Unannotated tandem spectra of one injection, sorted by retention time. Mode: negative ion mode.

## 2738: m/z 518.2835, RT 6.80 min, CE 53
main peaks [above 10% of base peak]: 79.958 81.954 82.962 518.289. other peaks [below 10%]: 73.916 81.962 83.953 83.958 104.931 108.978 167.001 218.974 236.227.

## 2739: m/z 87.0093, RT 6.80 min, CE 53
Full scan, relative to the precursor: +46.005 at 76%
main peaks [above 10% of base peak]: 51.936 65.601 73.398 73.830.

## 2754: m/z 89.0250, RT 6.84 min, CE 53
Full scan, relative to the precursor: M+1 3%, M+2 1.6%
main peaks [above 10% of base peak]: 89.025. other peaks [below 10%]: 53.492 54.302 56.144 61.484 71.014.

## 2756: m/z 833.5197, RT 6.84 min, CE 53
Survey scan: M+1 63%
main peaks [above 10% of base peak]: 78.959 833.526. other peaks [below 10%]: 96.971 145.123 170.025 197.037 255.233 277.797 279.234 581.271.

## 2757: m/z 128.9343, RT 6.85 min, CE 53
main peaks [above 10% of base peak]: 63.612 79.903 84.944.

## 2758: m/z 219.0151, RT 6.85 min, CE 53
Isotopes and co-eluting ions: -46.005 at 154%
main peaks [above 10% of base peak]: 76.924 91.990 124.975 216.179.

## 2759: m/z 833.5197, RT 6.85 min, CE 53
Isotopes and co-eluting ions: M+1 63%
main peaks [above 10% of base peak]: 78.959. other peaks [below 10%]: 96.971 99.986 158.065.

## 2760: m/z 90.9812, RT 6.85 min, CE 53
main peaks [above 10% of base peak]: 54.453 67.118 74.569 77.418 83.814 87.611.

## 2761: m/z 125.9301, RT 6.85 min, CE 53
main peaks [above 10% of base peak]: 53.189 54.827 56.741 59.619 76.485 77.026 91.990 113.454.

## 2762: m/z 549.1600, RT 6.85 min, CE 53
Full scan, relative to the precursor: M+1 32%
main peaks [above 10% of base peak]: 60.996 91.993 97.927 138.169 188.232 207.896 514.222 549.162.

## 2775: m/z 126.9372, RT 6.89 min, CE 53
main peaks [above 10% of base peak]: 63.449 82.947 87.823 91.027 106.481 114.024.

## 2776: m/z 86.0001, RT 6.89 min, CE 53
main peaks [above 10% of base peak]: 53.204 57.204 61.088 86.000.

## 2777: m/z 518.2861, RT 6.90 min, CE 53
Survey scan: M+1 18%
main peaks [above 10% of base peak]: 79.958 81.954 82.961 83.958 518.289. other peaks [below 10%]: 80.957 80.965 81.962 83.953 91.988 91.994 108.978 126.005 192.993.

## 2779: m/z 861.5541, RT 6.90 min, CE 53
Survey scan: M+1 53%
main peaks [above 10% of base peak]: 78.959 91.992 861.551. other peaks [below 10%]: 96.970 211.035 279.233 283.263 552.686 646.130 672.765.

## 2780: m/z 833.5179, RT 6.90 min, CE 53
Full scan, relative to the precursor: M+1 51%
main peaks [above 10% of base peak]: 78.959 91.989 91.995. other peaks [below 10%]: 93.857 169.936 174.102 201.245 261.738 300.266 477.347 780.449 821.452.

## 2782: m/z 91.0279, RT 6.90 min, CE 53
main peaks [above 10% of base peak]: 52.297 77.925.

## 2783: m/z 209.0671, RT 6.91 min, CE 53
main peaks [above 10% of base peak]: 81.922 91.988 91.993 192.923.

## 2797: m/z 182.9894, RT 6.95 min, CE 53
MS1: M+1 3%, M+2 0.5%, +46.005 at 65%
main peaks [above 10% of base peak]: 68.996 112.987.

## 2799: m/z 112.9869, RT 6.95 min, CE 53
main peaks [above 10% of base peak]: 68.996. other peaks [below 10%]: 53.217 60.256 86.727 90.564 91.992 97.788 112.987.

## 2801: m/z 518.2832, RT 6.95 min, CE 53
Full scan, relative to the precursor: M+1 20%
main peaks [above 10% of base peak]: 79.958 81.954 81.961 82.962 518.289. other peaks [below 10%]: 80.966 82.970 83.953 83.958 91.990 108.978 237.051.

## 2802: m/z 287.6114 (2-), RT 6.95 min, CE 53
main peaks [above 10% of base peak]: 51.489 69.436 69.821 70.009 79.958 91.993 96.961 137.800 212.298 322.627 537.290.

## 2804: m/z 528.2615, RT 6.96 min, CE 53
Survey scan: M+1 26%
main peaks [above 10% of base peak]: 79.958 91.990 412.301 528.265. other peaks [below 10%]: 255.719 387.188.

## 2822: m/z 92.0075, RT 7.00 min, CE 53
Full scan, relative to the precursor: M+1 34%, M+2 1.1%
main peaks [above 10% of base peak]: 52.778 56.069 58.538 66.397 74.637.

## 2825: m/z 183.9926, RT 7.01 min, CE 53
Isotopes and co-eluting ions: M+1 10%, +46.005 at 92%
main peaks [above 10% of base peak]: 68.996 69.999 91.993 113.990. other peaks [below 10%]: 80.903 87.883 112.987 173.794 176.098.

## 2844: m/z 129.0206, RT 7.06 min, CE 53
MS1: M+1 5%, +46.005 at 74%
main peaks [above 10% of base peak]: 67.019 70.085 84.944 91.991.

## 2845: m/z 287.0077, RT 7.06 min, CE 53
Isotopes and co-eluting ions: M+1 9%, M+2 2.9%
main peaks [above 10% of base peak]: 79.958 94.982. other peaks [below 10%]: 83.054 91.990 93.967 101.139.

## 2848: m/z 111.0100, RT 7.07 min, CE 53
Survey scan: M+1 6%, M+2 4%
main peaks [above 10% of base peak]: 55.019 75.404 79.421 80.633 81.147 83.014 98.347 111.010.

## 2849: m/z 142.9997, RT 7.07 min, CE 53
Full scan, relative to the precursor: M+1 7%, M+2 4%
main peaks [above 10% of base peak]: 53.003 57.958 59.957 63.074 91.993 124.989 143.000.

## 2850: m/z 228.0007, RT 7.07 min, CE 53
main peaks [above 10% of base peak]: 79.958 119.052 121.031 189.057. other peaks [below 10%]: 71.014 86.914 91.993 100.013 106.043 107.051 108.023 112.989 113.993 130.044 131.052 143.052 145.031 145.067 147.047 185.999 188.033 199.008.

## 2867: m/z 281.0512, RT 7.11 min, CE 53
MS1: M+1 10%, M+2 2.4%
main peaks [above 10% of base peak]: 71.014 87.009 89.025 91.989 91.994 99.010 109.900 112.990 118.105 143.897.

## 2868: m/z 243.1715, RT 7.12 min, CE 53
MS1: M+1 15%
main peaks [above 10% of base peak]: 65.942 80.096 91.992 130.089 192.995 199.183 243.172.

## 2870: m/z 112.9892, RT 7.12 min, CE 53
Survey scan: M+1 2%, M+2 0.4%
main peaks [above 10% of base peak]: 68.996. other peaks [below 10%]: 91.989 91.994 112.987.

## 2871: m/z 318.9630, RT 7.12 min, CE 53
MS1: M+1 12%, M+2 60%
main peaks [above 10% of base peak]: 82.947 91.993 126.937. other peaks [below 10%]: 50.037 55.896 65.888 140.184.

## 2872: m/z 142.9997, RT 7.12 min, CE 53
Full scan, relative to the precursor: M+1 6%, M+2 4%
main peaks [above 10% of base peak]: 50.249 53.551 54.245 54.601 55.305 66.155 66.569 72.689 73.752 91.992 98.208 118.939.

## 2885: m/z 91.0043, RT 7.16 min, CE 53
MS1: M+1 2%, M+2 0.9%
main peaks [above 10% of base peak]: 56.616 67.706 69.975 74.108 84.525 88.948.

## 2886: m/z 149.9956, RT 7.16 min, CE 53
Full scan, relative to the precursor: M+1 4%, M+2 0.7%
main peaks [above 10% of base peak]: 87.976 91.992 102.110 106.006 149.996.

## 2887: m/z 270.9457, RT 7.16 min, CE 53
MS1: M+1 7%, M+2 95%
main peaks [above 10% of base peak]: 78.919.

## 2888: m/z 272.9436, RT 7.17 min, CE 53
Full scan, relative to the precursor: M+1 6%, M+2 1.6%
main peaks [above 10% of base peak]: 80.917. other peaks [below 10%]: 78.919.

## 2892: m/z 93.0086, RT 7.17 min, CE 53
main peaks [above 10% of base peak]: 50.074 64.007 65.015 65.999 93.010.

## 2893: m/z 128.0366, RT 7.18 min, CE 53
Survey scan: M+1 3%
main peaks [above 10% of base peak]: 59.263 73.738 75.743 80.558 88.186 89.149 91.992 128.037.

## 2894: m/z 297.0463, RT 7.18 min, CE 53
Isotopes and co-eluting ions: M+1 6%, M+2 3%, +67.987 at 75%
main peaks [above 10% of base peak]: 68.996 72.993 79.045 91.989 91.994 104.105 105.021 109.105 112.868 119.993 126.146 169.923 246.987.

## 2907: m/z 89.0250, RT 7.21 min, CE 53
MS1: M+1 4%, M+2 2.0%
main peaks [above 10% of base peak]: 89.025. other peaks [below 10%]: 59.020 71.014 87.009.

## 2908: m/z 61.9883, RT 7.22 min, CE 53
main peaks [above 10% of base peak]: 61.988.

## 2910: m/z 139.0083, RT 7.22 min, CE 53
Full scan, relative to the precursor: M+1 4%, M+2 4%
main peaks [above 10% of base peak]: 80.966. other peaks [below 10%]: 79.958.

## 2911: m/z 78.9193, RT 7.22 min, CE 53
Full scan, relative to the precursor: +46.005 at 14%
main peaks [above 10% of base peak]: 78.919.

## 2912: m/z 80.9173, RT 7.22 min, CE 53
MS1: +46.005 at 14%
main peaks [above 10% of base peak]: 80.917 80.966.

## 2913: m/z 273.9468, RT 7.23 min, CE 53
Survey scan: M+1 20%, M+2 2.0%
main peaks [above 10% of base peak]: 80.917. other peaks [below 10%]: 78.919 91.993 172.877.

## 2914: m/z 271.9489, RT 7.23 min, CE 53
main peaks [above 10% of base peak]: 78.919. other peaks [below 10%]: 80.917.

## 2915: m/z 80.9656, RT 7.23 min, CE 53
main peaks [above 10% of base peak]: 80.917. other peaks [below 10%]: 80.966.

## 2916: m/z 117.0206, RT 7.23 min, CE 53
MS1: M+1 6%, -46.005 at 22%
main peaks [above 10% of base peak]: 73.030 117.021. other peaks [below 10%]: 99.010.

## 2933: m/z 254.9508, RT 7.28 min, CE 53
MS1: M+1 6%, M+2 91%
main peaks [above 10% of base peak]: 61.988 78.919 80.917 87.010. other peaks [below 10%]: 59.014 71.014 80.965 91.989 115.005 161.194 175.026 221.136.

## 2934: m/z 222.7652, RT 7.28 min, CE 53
main peaks [above 10% of base peak]: 78.919 80.917 222.766. other peaks [below 10%]: 91.989 210.188.

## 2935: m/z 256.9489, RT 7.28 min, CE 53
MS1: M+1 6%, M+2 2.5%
main peaks [above 10% of base peak]: 78.919 80.917 87.010. other peaks [below 10%]: 50.000 59.014 91.994 115.005 119.012 175.026.

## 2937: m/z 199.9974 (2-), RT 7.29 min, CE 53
main peaks [above 10% of base peak]: 79.958 91.992 119.052 121.031. other peaks [below 10%]: 57.976 84.808 135.674 144.167 189.872 199.998 262.366 264.652 275.997 383.257 386.851.

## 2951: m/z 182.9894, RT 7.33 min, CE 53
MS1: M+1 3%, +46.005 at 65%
main peaks [above 10% of base peak]: 68.996 112.987.

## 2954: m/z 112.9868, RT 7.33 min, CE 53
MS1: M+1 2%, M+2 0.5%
main peaks [above 10% of base peak]: 68.996. other peaks [below 10%]: 91.990 112.987.

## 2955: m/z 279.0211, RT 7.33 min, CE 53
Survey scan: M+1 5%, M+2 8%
main peaks [above 10% of base peak]: 80.966. other peaks [below 10%]: 91.992 139.009.

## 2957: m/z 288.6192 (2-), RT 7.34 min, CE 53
main peaks [above 10% of base peak]: 79.958 96.961 288.620 480.279. other peaks [below 10%]: 71.500 80.966 91.990 91.995 97.428 99.154 106.982 124.009 197.584 198.216 425.765 486.284.

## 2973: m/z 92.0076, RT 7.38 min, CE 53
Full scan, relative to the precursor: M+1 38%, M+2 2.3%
main peaks [above 10% of base peak]: 62.266 76.492 85.027.

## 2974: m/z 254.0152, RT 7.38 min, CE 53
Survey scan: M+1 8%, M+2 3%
main peaks [above 10% of base peak]: 61.988. other peaks [below 10%]: 91.993.

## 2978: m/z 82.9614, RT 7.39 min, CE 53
main peaks [above 10% of base peak]: 82.962. other peaks [below 10%]: 65.958.

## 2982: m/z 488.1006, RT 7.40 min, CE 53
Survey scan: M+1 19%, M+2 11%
main peaks [above 10% of base peak]: 80.966 348.089. other peaks [below 10%]: 53.944 87.057 91.988 91.994 128.037 143.048 470.278.

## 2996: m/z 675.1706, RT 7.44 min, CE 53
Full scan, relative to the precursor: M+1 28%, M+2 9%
main peaks [above 10% of base peak]: 80.966 91.993. other peaks [below 10%]: 65.886 91.987 198.220 234.885 494.664 536.167 569.662.

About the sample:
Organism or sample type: Mus musculus
MS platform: Thermo Q Exactive Orbitrap
Time: 4 h after injection
Treatment: vehicle (saline)
Material: duodenum intestinal content
Sample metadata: chromatography: HILIC; Merck SeQuant ZIC-HILIC (150 x 2.1 mm, 5 µm); sample source: Intestinal content; treatment group: Vehicle
Study: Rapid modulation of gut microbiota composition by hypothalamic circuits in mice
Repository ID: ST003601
